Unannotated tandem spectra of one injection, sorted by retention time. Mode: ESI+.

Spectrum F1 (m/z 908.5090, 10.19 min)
# >20%
305.980, 908.510
# <20%
104.107, 184.075, 303.984, 306.983, 307.977, 825.661, 895.752, 906.509

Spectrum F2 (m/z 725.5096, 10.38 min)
# >20%
148.999, 603.535, 604.537, 725.507
# <20%
109.102, 123.115, 135.116, 183.041, 247.244, 265.253, 339.287, 577.518, 578.525, 599.504, 600.504, 601.518, 602.523, 625.521, 723.491

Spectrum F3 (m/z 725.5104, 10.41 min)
# >20%
148.998, 603.534, 604.539, 725.512
# <20%
95.085, 109.101, 121.102, 135.119, 183.040, 247.243, 265.253, 339.293, 469.271, 577.521, 578.527, 599.498, 600.505, 601.519, 602.522, 625.521, 723.501

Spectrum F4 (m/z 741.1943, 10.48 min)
# >20%
149.045, 167.055, 225.043, 239.095, 281.051, 299.061, 300.061, 355.070, 359.030, 360.030, 415.036
# <20%
147.065, 221.084, 240.097, 282.053, 285.007, 286.010, 301.060, 341.018, 342.017, 344.977, 356.071, 361.027, 416.038, 429.091, 503.109, 603.535, 605.554

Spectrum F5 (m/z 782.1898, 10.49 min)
# >20%
184.073
# <20%
782.190

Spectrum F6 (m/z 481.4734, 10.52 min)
# >20%
226.216, 282.278
# <20%
198.186

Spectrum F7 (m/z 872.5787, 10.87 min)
# >20%
872.576
# <20%
200.122, 277.219, 417.246, 475.285, 533.318, 579.543, 589.481, 615.496, 617.518, 849.565, 850.084, 870.100, 870.687

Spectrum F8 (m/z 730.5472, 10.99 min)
# >20%
603.534, 604.538
# <20%
83.087, 95.086, 109.101, 121.103, 135.118, 148.999, 183.042, 247.244, 265.253, 266.259, 339.291, 601.516, 602.523, 605.542, 727.511

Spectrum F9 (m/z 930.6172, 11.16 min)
# >20%
930.616
# <20%
87.045, 417.250, 475.289, 533.331, 591.375, 649.418, 765.487, 928.641

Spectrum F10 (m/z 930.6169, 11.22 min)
# >20%
930.620
# <20%
417.239, 475.289, 533.324, 591.374, 599.498, 649.416, 765.499, 928.670

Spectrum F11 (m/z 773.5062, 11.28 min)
# >20%
773.504
# <20%
170.979, 195.003, 327.225, 328.225, 469.270, 470.280, 491.248, 603.553, 770.518, 771.034, 771.487, 771.610

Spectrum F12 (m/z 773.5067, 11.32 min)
# >20%
773.507
# <20%
170.978, 327.225, 469.270, 491.254, 603.535, 770.513, 771.487, 771.600

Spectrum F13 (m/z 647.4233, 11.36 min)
# >20%
647.423
# <20%
475.289, 632.419

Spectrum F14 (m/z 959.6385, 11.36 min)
# >20%
959.638
# <20%
87.045, 200.123, 417.247, 475.287, 533.331, 591.362, 649.418, 707.459, 765.494, 766.505, 939.650, 955.982, 957.181, 957.655

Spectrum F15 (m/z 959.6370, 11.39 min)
# >20%
959.639
# <20%
200.133, 307.267, 475.310, 533.333, 591.375, 649.416, 650.418, 707.460, 765.493, 823.534, 881.581, 957.170, 957.675

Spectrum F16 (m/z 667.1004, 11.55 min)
# >20%
667.103
# <20%
283.263, 452.778, 475.281, 651.436, 651.775, 652.435

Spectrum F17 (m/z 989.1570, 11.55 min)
# >20%
989.163
# <20%
307.266, 417.242, 475.287, 591.366, 649.400, 707.449, 765.485, 766.498, 823.546, 939.615, 986.680, 987.185

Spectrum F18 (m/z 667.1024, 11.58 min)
# >20%
667.105
# <20%
651.766, 664.470, 665.511, 665.562

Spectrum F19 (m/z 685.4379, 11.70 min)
# >20%
685.435

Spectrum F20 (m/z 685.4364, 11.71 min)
# >20%
685.436
# <20%
670.773

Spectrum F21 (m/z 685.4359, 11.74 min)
# >20%
685.436

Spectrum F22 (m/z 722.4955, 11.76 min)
# >20%
685.435, 686.438
# <20%
148.997, 495.267, 551.328, 552.330, 577.518, 599.503, 607.393, 608.397, 663.457, 664.461

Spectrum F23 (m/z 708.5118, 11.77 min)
# >20%
495.268, 551.329, 552.335, 607.391, 608.398, 663.454, 664.454
# <20%
439.206, 496.266, 609.395, 665.465, 705.473, 705.798, 706.455

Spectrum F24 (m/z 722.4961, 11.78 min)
# >20%
685.436, 686.439
# <20%
148.998, 495.269, 496.273, 551.328, 552.330, 577.522, 578.524, 599.500, 600.504, 607.392, 608.391, 663.453, 664.454

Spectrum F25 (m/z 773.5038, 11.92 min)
# >20%
771.609, 773.506
# <20%
170.980, 327.228, 469.267, 492.263, 771.493, 771.551

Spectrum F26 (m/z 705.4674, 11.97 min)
# >20%
577.519, 705.464
# <20%
423.258, 481.302, 510.319, 551.332, 578.524, 607.387, 690.436

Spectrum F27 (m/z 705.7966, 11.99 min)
# >20%
705.800
# <20%
394.247, 475.284, 495.273, 577.519, 663.455, 690.120, 703.478

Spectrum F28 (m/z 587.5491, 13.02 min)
# >20%
587.549
# <20%
585.504

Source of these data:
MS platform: maXis
Method: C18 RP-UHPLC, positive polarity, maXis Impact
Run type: blank
Project: GFOP - Food - Plate18 fermentedLQ
